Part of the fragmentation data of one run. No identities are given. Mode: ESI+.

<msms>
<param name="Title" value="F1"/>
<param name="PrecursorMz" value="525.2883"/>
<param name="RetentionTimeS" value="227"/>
<mz_array>525.2887</mz_array>
<intensity_array>100</intensity_array>
</msms>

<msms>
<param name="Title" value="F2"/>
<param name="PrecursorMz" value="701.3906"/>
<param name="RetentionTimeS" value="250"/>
<mz_array>701.3884</mz_array>
<intensity_array>100</intensity_array>
</msms>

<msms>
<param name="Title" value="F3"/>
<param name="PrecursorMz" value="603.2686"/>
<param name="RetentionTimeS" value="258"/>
<mz_array>209.0461 227.0587 228.0618 245.0686 246.0731 263.0794 264.0814 415.1633 416.1699 419.1582</mz_array>
<intensity_array>5 44 5 66 11 45 7 100 15 5</intensity_array>
</msms>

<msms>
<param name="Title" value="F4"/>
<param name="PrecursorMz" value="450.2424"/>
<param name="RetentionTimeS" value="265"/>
<mz_array>144.0738 447.2330 447.7313 450.2427</mz_array>
<intensity_array>8 6 7 100</intensity_array>
</msms>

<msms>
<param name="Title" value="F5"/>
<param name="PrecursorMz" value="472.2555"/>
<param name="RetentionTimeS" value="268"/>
<mz_array>177.1107 277.0919 469.2439 469.7429 470.2488 472.2556</mz_array>
<intensity_array>10 7 6 6 8 100</intensity_array>
</msms>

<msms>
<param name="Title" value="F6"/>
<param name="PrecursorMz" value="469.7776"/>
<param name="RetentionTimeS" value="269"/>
<mz_array>133.0833 144.0726 166.0827 174.0751 177.1085 193.0649 196.0837 265.1692</mz_array>
<intensity_array>100 32 34 37 41 32 32 30</intensity_array>
</msms>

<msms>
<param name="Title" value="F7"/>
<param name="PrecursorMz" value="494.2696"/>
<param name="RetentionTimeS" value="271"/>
<mz_array>133.0876 144.0735 166.0869 491.2521 491.7597 494.2681</mz_array>
<intensity_array>6 9 4 8 5 100</intensity_array>
</msms>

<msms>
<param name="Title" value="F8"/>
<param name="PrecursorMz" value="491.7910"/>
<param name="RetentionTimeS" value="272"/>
<mz_array>133.0830 144.0757 177.1107 221.1340 469.7411</mz_array>
<intensity_array>100 58 63 32 37</intensity_array>
</msms>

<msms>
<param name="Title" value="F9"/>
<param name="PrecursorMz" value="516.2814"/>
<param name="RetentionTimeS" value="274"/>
<mz_array>133.0832 144.0745 513.2686 513.7779 514.2658 516.2825</mz_array>
<intensity_array>4 7 6 8 5 100</intensity_array>
</msms>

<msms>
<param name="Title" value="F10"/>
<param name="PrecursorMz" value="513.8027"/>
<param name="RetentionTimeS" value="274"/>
<mz_array>133.0834 144.0754 166.0876 177.1122 188.1038 218.0962 233.0656</mz_array>
<intensity_array>77 38 20 100 26 20 38</intensity_array>
</msms>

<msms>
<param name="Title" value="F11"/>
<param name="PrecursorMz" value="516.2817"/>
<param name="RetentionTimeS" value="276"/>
<mz_array>133.0857 144.0739 166.0862 513.2762 513.7725 514.7617 516.2833</mz_array>
<intensity_array>11 6 6 6 8 5 100</intensity_array>
</msms>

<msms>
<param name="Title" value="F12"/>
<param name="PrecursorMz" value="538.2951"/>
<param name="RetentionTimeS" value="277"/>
<mz_array>133.0840 144.0744 166.0847 177.1116 221.1385 535.2904 535.7894 536.2834 538.2946</mz_array>
<intensity_array>4 5 4 5 3 6 3 3 100</intensity_array>
</msms>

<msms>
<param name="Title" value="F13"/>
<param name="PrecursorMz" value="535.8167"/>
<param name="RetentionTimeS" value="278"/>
<mz_array>133.0857 144.0739 166.0860 177.1109 221.1362</mz_array>
<intensity_array>73 100 77 96 65</intensity_array>
</msms>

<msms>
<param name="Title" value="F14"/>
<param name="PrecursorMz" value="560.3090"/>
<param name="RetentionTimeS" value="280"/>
<mz_array>133.0826 144.0759 177.1113 557.2901 557.7963 560.3086</mz_array>
<intensity_array>5 3 4 3 4 100</intensity_array>
</msms>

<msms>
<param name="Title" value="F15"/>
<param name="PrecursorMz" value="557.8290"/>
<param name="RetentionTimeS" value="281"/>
<mz_array>133.0848 144.0756 166.0891 177.1113 221.1421</mz_array>
<intensity_array>95 100 72 80 46</intensity_array>
</msms>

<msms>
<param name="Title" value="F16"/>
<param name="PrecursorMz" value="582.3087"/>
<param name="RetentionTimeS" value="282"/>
<mz_array>134.0914 144.0764 177.1115 194.1177 210.1139 579.8323</mz_array>
<intensity_array>100 98 93 72 60 58</intensity_array>
</msms>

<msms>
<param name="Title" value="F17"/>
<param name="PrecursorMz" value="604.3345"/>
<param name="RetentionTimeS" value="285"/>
<mz_array>133.0844 166.0872 601.3166 601.8434 604.3331</mz_array>
<intensity_array>8 5 5 9 100</intensity_array>
</msms>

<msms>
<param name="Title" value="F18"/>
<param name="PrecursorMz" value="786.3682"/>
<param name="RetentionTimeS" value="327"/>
<mz_array>134.0949 210.1124 211.1158 237.1305 249.1664 251.1390 259.1459 267.1743 277.1578 295.1729 337.1794 355.1950 726.3280 727.3578</mz_array>
<intensity_array>7 100 14 3 3 3 3 5 10 7 4 4 2 4</intensity_array>
</msms>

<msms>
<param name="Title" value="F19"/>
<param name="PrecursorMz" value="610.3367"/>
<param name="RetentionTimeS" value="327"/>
<mz_array>107.0473 134.0914 149.0584 194.1165 195.1210</mz_array>
<intensity_array>15 5 11 100 25</intensity_array>
</msms>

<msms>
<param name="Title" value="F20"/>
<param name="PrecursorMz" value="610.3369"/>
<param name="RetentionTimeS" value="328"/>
<mz_array>107.0478 149.0586 194.1171 195.1203 610.3287</mz_array>
<intensity_array>17 17 100 25 8</intensity_array>
</msms>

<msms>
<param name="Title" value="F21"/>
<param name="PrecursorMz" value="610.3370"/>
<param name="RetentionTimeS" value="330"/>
<mz_array>107.0499 145.0952 149.0587 150.0611 194.1167 195.1226 196.1150 610.3419</mz_array>
<intensity_array>9 5 15 5 100 15 4 11</intensity_array>
</msms>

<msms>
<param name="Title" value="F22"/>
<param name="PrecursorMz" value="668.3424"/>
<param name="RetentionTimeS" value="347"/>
<mz_array>107.0475 149.0592 194.1174 195.1201 668.3434</mz_array>
<intensity_array>11 8 100 13 5</intensity_array>
</msms>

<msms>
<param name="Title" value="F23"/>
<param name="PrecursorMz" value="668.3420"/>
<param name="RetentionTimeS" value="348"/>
<mz_array>102.0658 107.0483 133.0826 134.0968 144.0735 149.0583 165.0873 194.1169 195.1207 196.1253 313.1760 355.1823 668.3430</mz_array>
<intensity_array>3 11 4 3 2 9 2 100 14 2 3 3 6</intensity_array>
</msms>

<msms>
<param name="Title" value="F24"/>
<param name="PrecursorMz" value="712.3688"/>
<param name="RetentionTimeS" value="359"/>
<mz_array>107.0482 149.0598 194.1173 195.1200 236.1308 249.1624 277.1601 279.1749 295.1658 297.1868 313.1818 315.1963 355.1895 710.3511</mz_array>
<intensity_array>9 11 100 14 3 2 3 4 7 6 3 4 3 3</intensity_array>
</msms>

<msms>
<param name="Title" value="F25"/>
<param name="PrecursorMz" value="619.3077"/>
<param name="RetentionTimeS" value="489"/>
<mz_array>133.0861 499.3609 500.3584 619.3104</mz_array>
<intensity_array>3 10 4 100</intensity_array>
</msms>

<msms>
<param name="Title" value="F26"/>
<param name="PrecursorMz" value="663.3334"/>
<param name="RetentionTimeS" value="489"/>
<mz_array>543.3755 661.3874 663.3333</mz_array>
<intensity_array>7 5 100</intensity_array>
</msms>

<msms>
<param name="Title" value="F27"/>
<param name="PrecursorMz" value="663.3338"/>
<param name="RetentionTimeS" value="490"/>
<mz_array>543.3916 544.3849 663.3354</mz_array>
<intensity_array>4 4 100</intensity_array>
</msms>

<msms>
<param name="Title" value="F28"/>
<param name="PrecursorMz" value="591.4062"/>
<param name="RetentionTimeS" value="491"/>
<mz_array>589.3091 591.4067</mz_array>
<intensity_array>10 100</intensity_array>
</msms>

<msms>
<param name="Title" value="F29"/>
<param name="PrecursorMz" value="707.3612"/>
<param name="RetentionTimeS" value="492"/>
<mz_array>606.4373 707.3627</mz_array>
<intensity_array>9 100</intensity_array>
</msms>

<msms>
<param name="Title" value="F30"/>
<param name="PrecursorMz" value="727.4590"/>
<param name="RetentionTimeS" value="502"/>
<mz_array>727.4611</mz_array>
<intensity_array>100</intensity_array>
</msms>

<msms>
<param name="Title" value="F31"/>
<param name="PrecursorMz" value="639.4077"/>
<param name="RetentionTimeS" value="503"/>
<mz_array>553.3066 639.4084</mz_array>
<intensity_array>4 100</intensity_array>
</msms>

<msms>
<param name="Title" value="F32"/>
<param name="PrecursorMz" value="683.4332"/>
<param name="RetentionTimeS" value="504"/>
<mz_array>683.4333</mz_array>
<intensity_array>100</intensity_array>
</msms>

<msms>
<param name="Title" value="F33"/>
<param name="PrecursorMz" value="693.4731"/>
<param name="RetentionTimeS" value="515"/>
<mz_array>133.0840 693.4743</mz_array>
<intensity_array>1 100</intensity_array>
</msms>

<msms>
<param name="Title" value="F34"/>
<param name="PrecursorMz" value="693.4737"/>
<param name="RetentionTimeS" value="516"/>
<mz_array>693.3167 693.4738</mz_array>
<intensity_array>1 100</intensity_array>
</msms>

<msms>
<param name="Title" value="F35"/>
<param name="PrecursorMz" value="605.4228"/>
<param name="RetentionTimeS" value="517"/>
<mz_array>605.4239</mz_array>
<intensity_array>100</intensity_array>
</msms>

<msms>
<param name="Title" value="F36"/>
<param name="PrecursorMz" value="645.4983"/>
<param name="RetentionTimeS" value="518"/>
<mz_array>133.0845 134.0868 169.1942 177.1124 213.2203 257.2437 345.3018 627.4670</mz_array>
<intensity_array>100 15 28 62 20 18 20 25</intensity_array>
</msms>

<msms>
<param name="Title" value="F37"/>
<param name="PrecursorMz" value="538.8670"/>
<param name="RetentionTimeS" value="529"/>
<mz_array>133.0836 144.0770 166.0871 177.1128 221.1357 340.3217</mz_array>
<intensity_array>98 76 70 100 52 54</intensity_array>
</msms>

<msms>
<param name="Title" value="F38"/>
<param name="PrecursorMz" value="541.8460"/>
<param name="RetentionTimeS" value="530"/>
<mz_array>133.0811 144.0745 221.1385 333.1892 541.8458</mz_array>
<intensity_array>8 9 9 8 100</intensity_array>
</msms>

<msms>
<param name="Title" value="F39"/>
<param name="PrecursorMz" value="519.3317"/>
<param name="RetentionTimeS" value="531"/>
<mz_array>133.0848 144.0771 160.9710 162.9924 166.0884 177.1134 282.2747 289.1580 333.1891 357.2184 419.2214 516.3254 517.3726 519.3322</mz_array>
<intensity_array>10 12 5 8 5 10 7 7 12 5 5 6 28 100</intensity_array>
</msms>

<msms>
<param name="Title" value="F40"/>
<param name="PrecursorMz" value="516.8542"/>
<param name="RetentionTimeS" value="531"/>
<mz_array>133.0861 144.0756 166.0851 282.2797 289.1662 375.2107 377.2134 419.2267 513.3621 514.3674</mz_array>
<intensity_array>100 79 39 44 28 42 60 27 31 57</intensity_array>
</msms>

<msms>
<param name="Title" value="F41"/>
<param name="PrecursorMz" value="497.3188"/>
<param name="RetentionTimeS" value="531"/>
<mz_array>133.0845 144.0791 177.1123 333.1919 377.2182 419.1635 428.2190 497.3187</mz_array>
<intensity_array>16 5 10 8 8 6 8 100</intensity_array>
</msms>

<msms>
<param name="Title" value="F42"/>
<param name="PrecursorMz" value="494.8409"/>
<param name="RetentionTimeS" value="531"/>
<mz_array>133.0854 144.0755 166.0900 177.1108 221.1348 289.1568 333.1863 427.2075</mz_array>
<intensity_array>90 57 61 100 37 34 62 76</intensity_array>
</msms>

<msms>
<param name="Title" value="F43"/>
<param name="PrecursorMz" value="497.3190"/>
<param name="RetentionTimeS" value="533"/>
<mz_array>144.0758 177.1107 287.1413 333.1890 377.2165 497.3182</mz_array>
<intensity_array>6 6 4 3 3 100</intensity_array>
</msms>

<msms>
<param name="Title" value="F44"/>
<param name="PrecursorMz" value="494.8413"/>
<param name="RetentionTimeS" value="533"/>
<mz_array>133.0859 144.0775 166.0880 177.1120 188.1017 217.1044 282.2802 289.1609 333.1922 377.2101 427.2209</mz_array>
<intensity_array>64 66 35 53 71 48 100 49 53 57 32</intensity_array>
</msms>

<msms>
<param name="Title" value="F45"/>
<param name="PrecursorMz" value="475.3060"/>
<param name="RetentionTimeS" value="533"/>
<mz_array>144.0728 177.1129 282.2788 283.2815 289.1630 333.1856 357.2123 377.2211 399.2664 472.2931 472.7948 473.3464 475.3043</mz_array>
<intensity_array>10 6 32 9 7 6 5 7 5 5 5 26 100</intensity_array>
</msms>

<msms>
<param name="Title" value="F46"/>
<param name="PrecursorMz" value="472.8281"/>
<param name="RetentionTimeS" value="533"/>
<mz_array>133.0841 144.0735 166.0876 177.1118 282.2783 289.1576 305.1581 333.1928 377.2174 378.2151 458.3085</mz_array>
<intensity_array>100 42 38 57 58 52 22 29 46 24 22</intensity_array>
</msms>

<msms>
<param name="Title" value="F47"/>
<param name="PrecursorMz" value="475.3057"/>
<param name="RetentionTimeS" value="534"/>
<mz_array>133.0849 238.1637 282.2778 283.2834 289.1628 333.1895 385.2655 421.2450 473.3419 475.3054</mz_array>
<intensity_array>10 6 41 10 6 9 5 6 10 100</intensity_array>
</msms>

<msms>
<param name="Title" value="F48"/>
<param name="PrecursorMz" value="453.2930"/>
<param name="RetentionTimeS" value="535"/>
<mz_array>144.0732 177.1132 221.1371 333.1894 377.2075 450.2857 450.7675 450.7855 453.2911</mz_array>
<intensity_array>9 10 9 8 9 9 8 10 100</intensity_array>
</msms>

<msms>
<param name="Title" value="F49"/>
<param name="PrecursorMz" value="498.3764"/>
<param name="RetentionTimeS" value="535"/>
<mz_array>217.1024 498.3741</mz_array>
<intensity_array>5 100</intensity_array>
</msms>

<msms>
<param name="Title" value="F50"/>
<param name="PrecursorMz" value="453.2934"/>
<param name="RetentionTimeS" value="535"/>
<mz_array>133.0871 177.1120 289.1586 333.1925 450.7948 453.2931</mz_array>
<intensity_array>21 21 7 10 7 100</intensity_array>
</msms>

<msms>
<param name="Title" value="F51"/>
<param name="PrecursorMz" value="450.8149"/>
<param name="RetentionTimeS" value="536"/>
<mz_array>166.0886 333.1891 437.2271</mz_array>
<intensity_array>73 100 81</intensity_array>
</msms>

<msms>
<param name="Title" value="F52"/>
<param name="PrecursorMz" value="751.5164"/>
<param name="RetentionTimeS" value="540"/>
<mz_array>748.6356 751.5161</mz_array>
<intensity_array>1 100</intensity_array>
</msms>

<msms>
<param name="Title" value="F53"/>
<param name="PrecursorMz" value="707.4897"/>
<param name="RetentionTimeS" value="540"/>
<mz_array>707.4892</mz_array>
<intensity_array>100</intensity_array>
</msms>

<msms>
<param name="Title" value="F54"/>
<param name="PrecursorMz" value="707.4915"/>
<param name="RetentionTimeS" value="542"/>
<mz_array>704.5387 707.4911</mz_array>
<intensity_array>1 100</intensity_array>
</msms>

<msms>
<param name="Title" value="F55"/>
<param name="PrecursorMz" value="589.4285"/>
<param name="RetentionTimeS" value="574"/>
<mz_array>589.4289</mz_array>
<intensity_array>100</intensity_array>
</msms>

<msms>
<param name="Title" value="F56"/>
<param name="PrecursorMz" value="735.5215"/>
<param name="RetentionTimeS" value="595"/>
<mz_array>735.5225</mz_array>
<intensity_array>100</intensity_array>
</msms>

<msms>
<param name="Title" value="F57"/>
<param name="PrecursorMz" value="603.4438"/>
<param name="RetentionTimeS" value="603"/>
<mz_array>177.1154 603.4444</mz_array>
<intensity_array>1 100</intensity_array>
</msms>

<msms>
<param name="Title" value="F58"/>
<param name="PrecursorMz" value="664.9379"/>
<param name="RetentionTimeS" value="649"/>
<mz_array>133.0856 144.0781 166.0919 177.1126 333.1836 421.2459 664.9349</mz_array>
<intensity_array>7 9 6 8 6 8 100</intensity_array>
</msms>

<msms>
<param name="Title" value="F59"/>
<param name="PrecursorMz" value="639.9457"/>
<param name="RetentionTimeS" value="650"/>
<mz_array>133.0844 144.0769 177.1103 188.0988 221.1408 333.1848 377.2141 421.2428 465.2716</mz_array>
<intensity_array>100 73 78 29 37 59 31 30 37</intensity_array>
</msms>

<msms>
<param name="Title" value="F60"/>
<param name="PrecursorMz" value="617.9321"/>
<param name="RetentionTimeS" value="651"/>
<mz_array>102.0661 133.0860 144.0737 166.0922 177.1117 188.1026 221.1375 333.1849 613.3203 615.4406</mz_array>
<intensity_array>23 57 41 41 91 27 27 32 22 100</intensity_array>
</msms>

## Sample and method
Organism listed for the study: Homo sapiens
Acquired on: maXis
Run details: health: no asthma; material: child mattress dust
Title: Mattress Dust
